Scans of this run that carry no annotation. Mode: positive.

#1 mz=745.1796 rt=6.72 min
117.0569   9
157.0756   6
184.8652   15
228.9610   14
254.9622   7
268.9824   6
380.2375   9
389.2466   14
409.2585   13
413.2597   10
438.2823   12
445.2727   7
447.2845   8
467.3022   10
496.3372   10
496.8299   7
519.2570   9
554.3678   9
554.8703   9
621.4191   6
713.4631   6
724.9963   7
725.2425   7
725.4883   18
728.7396   6
728.9835   11
737.5046   11
739.7137   6
741.9846   8
742.4889   9
743.6075   6
745.1802   999

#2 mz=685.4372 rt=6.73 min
104.9565   14
184.8657   24
185.8661   11
186.9683   16
228.9646   14
242.8287   12
244.8214   14
266.8767   14
284.7974   12
346.7793   20
519.2582   77
520.2606   39
682.1320   18
683.4210   11
685.4365   999

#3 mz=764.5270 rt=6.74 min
104.9562   15
184.8623   29
186.0999   13
215.1209   13
228.9625   29
244.1450   14
467.3029   22
519.2613   24
520.2516   14
525.3489   14
685.4390   89
686.4402   32
725.2374   21
725.4861   15
728.5048   16
730.9885   15
740.2557   13
744.8448   277
745.1781   295
745.5114   120
745.8510   87
746.1800   58
746.5136   17
750.4973   16
750.7449   33
750.9948   18
751.2537   19
761.5156   85
761.7618   138
762.0132   74
762.2703   67
762.5162   76
762.7595   26
762.8439   13
762.9805   14
764.5264   999

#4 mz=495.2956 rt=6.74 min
104.9588   33
176.0361   29
184.8633   128
186.9689   55
329.2295   35
413.2597   52
495.2965   999

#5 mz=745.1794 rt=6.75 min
99.0435   6
157.0751   7
175.1089   6
184.8647   11
186.0962   5
194.9780   5
228.9602   9
331.1965   5
342.2018   6
380.2354   11
389.2417   9
409.2598   13
438.2808   9
438.7756   6
467.8043   9
496.3170   13
496.8239   6
505.3296   6
525.8571   5
554.3812   8
612.9092   7
681.1431   6
685.4265   9
686.4489   7
714.4878   6
725.2360   10
725.7396   9
726.1713   5
737.5049   7
743.0037   6
745.1787   999

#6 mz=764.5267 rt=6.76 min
186.0995   14
214.9479   13
228.9656   30
266.8757   11
346.7810   13
366.8372   11
447.2858   17
458.8066   11
496.3239   17
519.2644   18
520.2620   24
525.8535   12
680.7976   13
685.4356   81
686.4393   19
700.4720   11
719.4809   11
724.9865   31
725.7365   13
737.5075   14
744.8492   194
745.1772   229
745.5129   120
745.8471   71
746.1835   22
750.5101   17
750.7571   15
751.5007   12
757.5198   11
761.5094   76
761.7575   82
762.0135   72
762.2589   37
762.5093   43
762.9966   12
764.5274   999

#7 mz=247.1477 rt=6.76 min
80.9062   32
104.9567   37
107.0245   63
124.0541   999
148.0565   233
165.0853   86
184.8648   106

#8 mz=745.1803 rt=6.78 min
99.0427   9
186.0975   7
214.9481   6
215.1243   7
228.9620   7
268.9877   7
346.7781   12
366.8056   7
389.2409   14
409.2495   6
505.3328   10
519.2536   8
554.8721   8
583.3854   9
612.4163   8
679.4649   11
685.4396   8
691.8098   9
714.7456   7
724.9843   9
725.4857   18
725.7382   11
728.9867   6
729.7456   6
740.2850   7
742.9852   7
743.2585   10
743.5070   17
745.1796   999

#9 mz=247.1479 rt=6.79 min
80.9075   32
82.9036   59
107.0246   43
120.0477   49
124.0540   999
125.0558   92
148.0575   252
165.0844   124
184.8641   44
189.0906   49

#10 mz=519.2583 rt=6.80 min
104.9578   35
123.0830   53
124.0874   30
162.8785   22
176.0395   15
184.8634   83
185.8648   15
186.9695   26
228.9593   14
242.8283   18
346.7809   14
380.3374   15
444.3801   46
446.3915   41
447.4040   20
517.4662   57
519.2587   999

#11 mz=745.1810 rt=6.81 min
104.9574   7
175.1060   10
176.0421   9
184.8616   11
228.9638   17
268.9819   6
313.1859   8
346.7699   7
351.2149   7
409.2662   8
438.2836   12
447.2939   9
467.3049   15
496.3262   12
554.8701   8
681.1293   7
681.4777   8
685.4405   7
700.4834   8
725.2303   11
725.4944   10
725.7397   9
728.9948   8
729.5045   7
737.5076   7
742.4951   13
742.8917   7
743.2458   8
743.4984   12
745.1797   999

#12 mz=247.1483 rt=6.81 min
80.9070   53
83.0215   60
107.0253   80
124.0541   999
125.0568   117
148.0572   306
149.0609   53
165.0845   31
184.8642   131
189.0866   33

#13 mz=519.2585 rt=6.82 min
104.9561   38
123.0837   100
184.8620   99
268.9781   14
284.7975   14
380.3375   29
444.3748   76
445.3738   15
446.3895   40
447.3990   16
517.3777   18
517.4700   36
519.2573   999

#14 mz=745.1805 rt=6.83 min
175.1062   8
184.8644   8
186.0982   13
194.9772   10
228.9630   7
254.9656   9
284.7933   7
346.7755   10
409.2497   7
410.2673   7
467.3010   13
467.8094   8
505.3263   8
525.3645   7
525.8486   9
612.4172   7
685.4490   8
714.2188   9
714.4777   7
724.9841   8
725.2316   22
725.4888   17
726.0079   7
728.7329   7
737.4975   7
742.5004   12
742.8855   8
743.0049   13
743.0911   7
743.4324   8
743.4912   12
745.1783   999

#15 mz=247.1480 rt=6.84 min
107.0244   41
124.0541   999
125.0576   41
148.0566   251
165.0875   105
184.8653   51
185.8606   42

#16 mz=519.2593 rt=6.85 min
104.9549   56
123.0836   109
124.0859   14
128.9211   28
184.8631   102
185.8676   17
186.9690   24
228.9635   14
266.8753   17
284.8013   16
378.3337   16
380.3463   16
444.3769   60
445.3839   25
446.3921   24
447.3901   26
516.4693   14
517.4652   29
519.2573   999

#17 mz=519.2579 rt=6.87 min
104.9567   33
123.0844   83
184.8638   117
186.9680   25
210.1289   19
444.3765   37
446.4018   32
447.3918   37
517.3667   19
517.4701   50
519.2573   999

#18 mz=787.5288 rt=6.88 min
184.8641   57
284.7987   37
739.7514   86
739.9889   82
740.2422   36
740.4843   36
744.8450   323
745.1793   283
745.5113   290
745.8438   107
746.1705   53
750.5040   57
750.7534   92
750.9985   72
751.2552   46
751.5023   47
754.5092   46
763.5207   63
763.8522   56
764.1912   759
764.5256   999
764.8585   637
765.1981   273
765.5292   144
765.8663   44
770.1480   36
783.5403   175
783.8032   37
783.8729   873
784.2051   713
784.5452   309
784.8765   150
785.2131   50
785.3038   40
786.0267   50
787.5283   401

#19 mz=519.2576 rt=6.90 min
81.0295   15
104.9558   29
123.0833   64
172.9528   15
184.8642   119
185.8638   22
186.9725   47
266.8757   14
346.7753   14
378.3255   21
380.3458   15
444.3753   66
445.3750   17
446.3990   30
447.3997   26
517.3262   16
517.3740   34
517.4728   48
519.2576   999

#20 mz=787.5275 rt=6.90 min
104.9574   46
184.8647   51
228.9623   68
266.8765   43
739.7415   104
740.0042   57
740.2525   43
744.8428   276
745.1824   272
745.5125   202
745.8536   72
746.1797   55
750.5026   40
750.7491   79
751.0080   107
751.2488   84
751.5026   51
763.5201   114
763.8691   72
764.1920   766
764.5281   999
764.8619   597
765.1951   206
765.2900   44
765.5330   62
765.8564   48
776.5309   51
783.5334   178
783.8737   931
784.2077   701
784.5419   372
784.8775   134
785.0131   46
785.2129   44
785.5389   47
787.5310   307

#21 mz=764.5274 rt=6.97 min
102.0909   10
104.9574   7
184.8640   13
186.9694   11
228.9641   8
313.1862   8
389.2405   9
409.2565   14
438.2754   10
447.2834   8
467.2985   8
467.8020   10
496.3230   10
519.2540   18
563.3776   8
612.9277   7
670.4606   7
685.4414   49
686.4424   19
728.9879   8
744.8429   68
745.1763   89
745.5126   47
745.8409   11
746.1752   10
750.5111   11
750.7524   14
750.9943   17
751.2524   8
761.5096   25
761.7600   22
762.0079   20
762.2570   11
762.5178   13
763.0086   9
764.5269   999

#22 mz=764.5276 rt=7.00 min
175.1063   13
184.8638   12
186.0995   10
266.8731   8
268.9800   8
346.7759   7
366.8068   8
380.2359   11
409.2597   9
409.7619   9
447.2781   7
467.3086   14
496.3299   10
519.2621   8
685.4392   52
686.4402   14
700.8176   10
725.4875   10
737.5084   6
744.8474   59
745.1760   42
745.5139   39
745.8428   22
746.1783   9
750.5046   9
750.7562   23
751.0109   7
761.2508   7
761.5100   16
761.7587   16
762.0115   32
762.2552   22
762.5106   11
762.7606   10
764.5281   999

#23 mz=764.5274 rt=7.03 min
102.0910   7
117.0592   8
186.0993   9
273.1713   6
284.7952   7
313.1891   7
351.2116   9
389.2414   6
409.2570   8
438.2762   9
438.7827   7
447.2925   9
467.2977   8
467.8092   8
519.2551   11
641.4393   7
683.2655   7
685.4356   46
686.4406   17
725.2369   8
728.5025   9
728.9988   9
729.4926   8
744.8430   40
745.1790   50
745.5112   22
745.8452   19
750.7318   7
750.9931   7
751.2488   6
761.5054   13
761.7645   24
762.0113   19
762.2546   18
763.0089   8
764.5272   999

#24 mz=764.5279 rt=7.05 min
157.0766   6
184.8611   6
186.1004   10
228.9628   13
380.2391   8
389.2394   8
409.2612   6
467.3030   12
496.8263   5
519.2569   10
525.3514   9
554.3737   6
554.8735   6
583.3944   6
679.4708   6
685.4382   44
686.4399   14
700.1533   5
700.8079   6
723.4897   5
729.0021   5
739.4922   6
743.9967   6
744.8490   34
745.1788   41
745.5096   18
745.8430   12
750.5068   10
750.7552   9
761.5123   7
761.7573   11
762.0072   15
762.2634   13
762.5059   10
764.5273   999

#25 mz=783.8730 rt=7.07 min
184.8642   24
186.9722   21
228.9634   29
439.2830   24
728.9812   21
739.4980   61
739.7443   78
739.9956   59
740.2597   31
743.4918   25
745.5137   30
750.7518   36
751.0158   24
751.2407   21
751.5054   22
754.5078   21
763.5168   25
763.8580   31
764.1935   403
764.5258   597
764.8621   401
765.1933   177
765.2606   37
765.5272   100
765.7646   27
765.8676   45
766.9813   22
779.8651   41
780.0262   26
780.2065   20
780.2792   51
780.5330   27
781.3278   30
781.5297   42
781.7380   24
783.8746   999

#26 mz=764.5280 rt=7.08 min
102.0901   7
117.0577   6
157.0935   6
351.2127   6
389.2404   8
438.2800   8
447.2875   9
467.3022   10
467.8081   8
496.3212   10
505.3279   6
519.2523   6
520.2680   6
525.8527   6
583.3942   6
621.4214   5
685.4391   38
686.4378   16
700.8237   5
718.4861   5
728.4860   6
728.9953   8
737.5054   6
740.0059   8
744.8412   28
745.1822   28
745.5157   11
745.8533   9
750.7579   7
751.0071   6
761.5039   15
761.7616   12
762.0082   16
762.2597   10
762.5142   8
764.5267   999

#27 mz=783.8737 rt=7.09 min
186.0984   19
268.9813   19
346.7737   22
438.2780   36
467.2978   19
587.5461   24
725.8358   22
739.4971   50
739.7473   75
739.9912   60
740.2452   50
740.4957   42
745.1769   20
750.7509   46
754.5070   24
763.5206   49
763.8617   43
764.1951   374
764.5272   555
764.8610   333
765.0150   32
765.1971   182
765.2694   46
765.5209   92
765.7784   22
765.8654   21
766.0233   28
766.5102   21
779.8784   27
780.0199   38
780.2070   38
780.2788   27
780.5272   23
781.5323   26
782.3539   25
783.8746   999

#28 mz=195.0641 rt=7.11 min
83.0205   49
109.0044   65
110.0359   230
123.0110   112
135.0608   24
138.0349   999
139.0408   35
154.0448   24
195.0630   291

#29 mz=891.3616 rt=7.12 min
184.8666   6
228.9632   7
415.1359   50
416.1390   15
499.2012   11
764.1948   6
764.5226   15
783.8676   8
802.8019   7
812.5374   5
822.5732   6
827.5412   5
828.5707   5
846.8979   6
847.5746   5
847.9199   5
849.3110   7
849.5715   11
849.8296   7
854.5934   6
854.8582   9
855.0996   5
855.5998   6
866.5865   7
867.2640   6
891.3615   999

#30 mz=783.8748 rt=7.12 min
104.9553   14
176.0380   13
206.1154   13
228.9664   25
400.7496   12
700.4836   17
739.5067   46
739.7473   40
740.0005   52
740.7610   12
750.7637   15
754.0058   13
754.5118   13
763.5042   20
763.8507   15
764.1915   374
764.5287   471
764.8631   238
765.0078   34
765.1974   125
765.5229   72
765.7610   36
766.0408   12
766.2535   17
779.5423   13
779.7836   14
779.8706   24
780.0161   15
780.2044   36
780.5286   24
780.9991   14
781.1876   16
781.2668   13
781.3391   18
781.5174   18
783.8753   999

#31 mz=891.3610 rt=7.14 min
415.1345   59
416.1409   11
499.1991   14
764.5220   6
847.2574   6
849.3118   7
849.5749   5
854.8314   7
855.0902   5
891.3604   999

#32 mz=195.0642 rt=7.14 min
69.0014   50
83.0197   54
109.0020   35
110.0360   353
123.0103   162
138.0350   999
139.0382   25
195.0650   215

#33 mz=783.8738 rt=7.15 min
104.9551   13
116.1100   14
186.9730   16
228.9614   13
447.2797   21
679.4595   15
739.4909   21
739.7430   53
739.9959   37
740.2429   32
743.9957   13
750.7518   19
763.5231   18
763.8553   20
764.0069   12
764.1948   366
764.5274   444
764.8621   296
765.0173   47
765.1964   159
765.2718   40
765.5217   67
765.7643   39
766.2598   14
779.8761   24
780.0304   20
780.2072   40
780.5298   25
781.0312   20
781.1370   22
781.1937   46
781.3514   23
781.5449   33
781.7362   19
782.1959   63
783.8743   999

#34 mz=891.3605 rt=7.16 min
184.8633   8
228.9640   8
415.1364   57
416.1373   11
499.1951   12
764.1926   8
764.5289   7
764.8546   7
765.1967   8
783.5484   9
784.2175   6
802.0352   6
827.5629   6
827.9022   6
828.2380   6
847.2470   6
849.0877   5
849.5695   9
854.8505   12
855.0930   9
855.3456   5
866.5967   8
866.9282   11
870.1229   5
891.3616   999

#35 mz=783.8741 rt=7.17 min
87.0034   15
186.1015   19
228.9614   17
409.2571   16
438.2778   28
447.2823   16
496.3323   16
525.3512   20
700.4825   22
739.4919   33
739.7481   71
739.9952   54
740.2494   25
740.4993   17
743.2467   17
743.5060   15
763.5274   16
763.8576   39
764.1918   448
764.5275   479
764.8611   341
765.0167   42
765.1942   165
765.2662   43
765.5242   86
765.8706   20
779.7714   15
780.1991   37
780.2724   23
780.5297   51
781.0260   20
781.1878   96
781.3348   37
781.5402   26
782.1894   81
783.8740   999

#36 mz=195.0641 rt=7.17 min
83.0201   44
109.0032   33
110.0352   242
123.0094   188
138.0352   999
139.0380   26
195.0636   196

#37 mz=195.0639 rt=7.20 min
69.0008   61
83.0200   96
109.0043   70
110.0358   248
123.0097   194
138.0354   999
139.0375   42
154.0431   63
195.0652   263

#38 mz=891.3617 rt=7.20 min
184.8639   57
228.9620   38
346.7756   32
348.8818   43
415.1366   56
685.4364   31
764.1942   55
764.5262   71
765.1892   31
783.8778   45
784.2105   30
791.2146   30
813.2877   40
827.8989   58
828.5744   40
832.9209   41
843.2452   31
846.9084   62
847.2477   84
847.5794   61
847.9201   31
849.0704   45
849.5629   47
849.8107   30
850.0766   40
854.6062   31
854.8379   69
855.0884   65
855.3545   90
866.6112   53
866.9238   30
869.3536   52
869.6059   38
874.8414   66
875.3415   36
891.3609   999

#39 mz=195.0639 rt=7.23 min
83.0202   60
109.0036   40
110.0356   249
123.0098   96
138.0355   999
139.0388   25
154.0426   22
195.0631   215

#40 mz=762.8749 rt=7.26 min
157.0739   203
184.8652   200
186.0970   198
228.9644   195
266.8780   235
351.7134   198
380.2369   234
410.2538   207
438.2751   214
438.7870   237
467.3073   330
467.8056   292
505.3307   234
519.2584   341
525.3455   218
685.4357   999
686.4343   310
700.1418   354
700.4809   379
701.1482   199
728.4984   198
728.7435   208
737.5063   192
739.5049   280
739.7504   488
740.0017   204
740.2516   538
744.0018   245
745.1899   195
759.2040   289
759.5109   333

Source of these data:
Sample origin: Paenibacillus
Mass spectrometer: impact HD
Sample: material: bacterial culture extract; medium: Nutrient Broth; time: 96 h
Dataset: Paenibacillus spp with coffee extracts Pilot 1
